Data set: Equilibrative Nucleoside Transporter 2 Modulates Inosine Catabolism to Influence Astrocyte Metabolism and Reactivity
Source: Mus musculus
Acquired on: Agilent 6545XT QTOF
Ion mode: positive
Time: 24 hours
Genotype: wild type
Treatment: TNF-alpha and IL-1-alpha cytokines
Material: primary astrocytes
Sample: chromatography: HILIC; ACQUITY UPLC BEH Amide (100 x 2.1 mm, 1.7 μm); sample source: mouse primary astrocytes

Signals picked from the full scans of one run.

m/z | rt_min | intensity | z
258.110 | 6.22 | 7.7e2 | -
375.098 | 6.22 | 7.3e2 | -
105.954 | 6.22 | 4.7e2 | -
624.317 | 6.22 | 4.2e2 | 3
430.160 | 6.22 | 3.7e2 | -
671.072 | 6.22 | 2.7e2 | -
657.121 | 6.23 | 1.0e3 | -
235.060 | 6.23 | 3.4e2 | -
96.080 | 6.23 | 9.7e2 | -
198.196 | 6.23 | 7.3e2 | -
679.101 | 6.23 | 3.7e2 | -
359.123 | 6.24 | 6.0e2 | -
180.998 | 6.24 | 4.7e2 | -
195.138 | 6.24 | 3.7e2 | -
391.284 | 6.24 | 3.0e2 | -
210.196 | 6.24 | 2.7e2 | -
212.095 | 6.25 | 3.7e2 | -
281.048 | 6.25 | 3.7e2 | -
205.035 | 6.26 | 4.8e2 | -
143.117 | 6.26 | 2.8e2 | -
85.910 | 6.27 | 9.7e2 | -
113.060 | 6.27 | 5.2e2 | -
101.060 | 6.27 | 5.0e2 | -
463.317 | 6.27 | 3.2e2 | -
301.152 | 6.30 | 9.7e2 | -
108.080 | 6.30 | 4.0e2 | -
103.955 | 6.31 | 1.0e3 | -
152.070 | 6.31 | 5.0e2 | -
153.138 | 6.31 | 4.9e2 | -
137.097 | 6.32 | 4.7e2 | -
250.986 | 6.32 | 3.7e2 | -
210.196 | 6.33 | 2.9e2 | -
505.971 | 6.33 | 5.6e2 | -
109.064 | 6.33 | 5.0e2 | -
581.185 | 6.33 | 4.6e2 | -
251.982 | 6.35 | 4.0e2 | -
95.024 | 6.36 | 4.7e2 | -
142.947 | 6.36 | 4.4e2 | -
437.301 | 6.37 | 3.4e2 | -
147.113 | 6.38 | 8.1e2 | -
288.288 | 6.38 | 2.9e2 | -
246.155 | 6.38 | 8.3e2 | -
413.212 | 6.38 | 4.8e2 | -
99.099 | 6.38 | 3.2e2 | -
169.133 | 6.38 | 2.5e2 | -
429.239 | 6.39 | 4.0e2 | -
195.138 | 6.39 | 3.2e2 | -
180.904 | 6.40 | 5.3e2 | -
157.169 | 6.40 | 3.5e2 | -
119.087 | 6.40 | 3.5e2 | -
216.226 | 6.41 | 8.9e2 | -
143.154 | 6.42 | 4.7e2 | -
111.044 | 6.42 | 3.5e2 | -
122.096 | 6.43 | 5.3e2 | -
196.877 | 6.43 | 3.8e2 | -
85.065 | 6.43 | 3.4e2 | -
132.076 | 6.44 | 2.7e2 | -
109.064 | 6.45 | 4.4e2 | -
583.933 | 6.45 | 4.3e2 | -
125.071 | 6.45 | 4.0e2 | -
143.117 | 6.45 | 3.1e2 | -
545.978 | 6.46 | 1.2e3 | -
567.959 | 6.46 | 4.6e2 | -
561.951 | 6.48 | 5.7e2 | -
165.054 | 6.48 | 3.9e2 | -
205.035 | 6.48 | 3.7e2 | -
85.065 | 6.48 | 3.2e2 | -
337.141 | 6.48 | 2.9e2 | -
194.117 | 6.49 | 9.4e2 | -
124.076 | 6.49 | 4.1e2 | -
463.316 | 6.49 | 3.0e2 | -
183.102 | 6.49 | 2.5e2 | -
140.056 | 6.50 | 4.8e2 | -
421.328 | 6.51 | 3.7e2 | -
73.085 | 6.51 | 2.5e2 | -
115.076 | 6.52 | 3.8e2 | -
128.126 | 6.52 | 3.2e2 | -
110.071 | 6.54 | 1.0e3 | -
123.055 | 6.54 | 4.5e2 | -
137.097 | 6.54 | 4.1e2 | -
132.076 | 6.54 | 3.1e2 | -
98.975 | 6.55 | 5.2e2 | -
112.076 | 6.55 | 4.3e2 | -
195.122 | 6.55 | 3.7e2 | -
142.142 | 6.55 | 2.6e2 | -
111.080 | 6.56 | 5.4e2 | -
142.122 | 6.57 | 3.0e2 | -
484.275 | 6.58 | 9.2e2 | 1
171.149 | 6.58 | 8.6e2 | -
85.065 | 6.58 | 4.2e2 | -
240.170 | 6.59 | 3.7e2 | -
359.123 | 6.59 | 3.7e2 | -
183.102 | 6.61 | 3.5e2 | -
119.087 | 6.61 | 3.2e2 | -
113.045 | 6.62 | 5.4e2 | -
109.064 | 6.62 | 5.0e2 | -
121.064 | 6.63 | 2.9e2 | -
391.284 | 6.64 | 2.9e2 | -
195.121 | 6.64 | 2.8e2 | -
154.085 | 6.65 | 3.3e2 | -
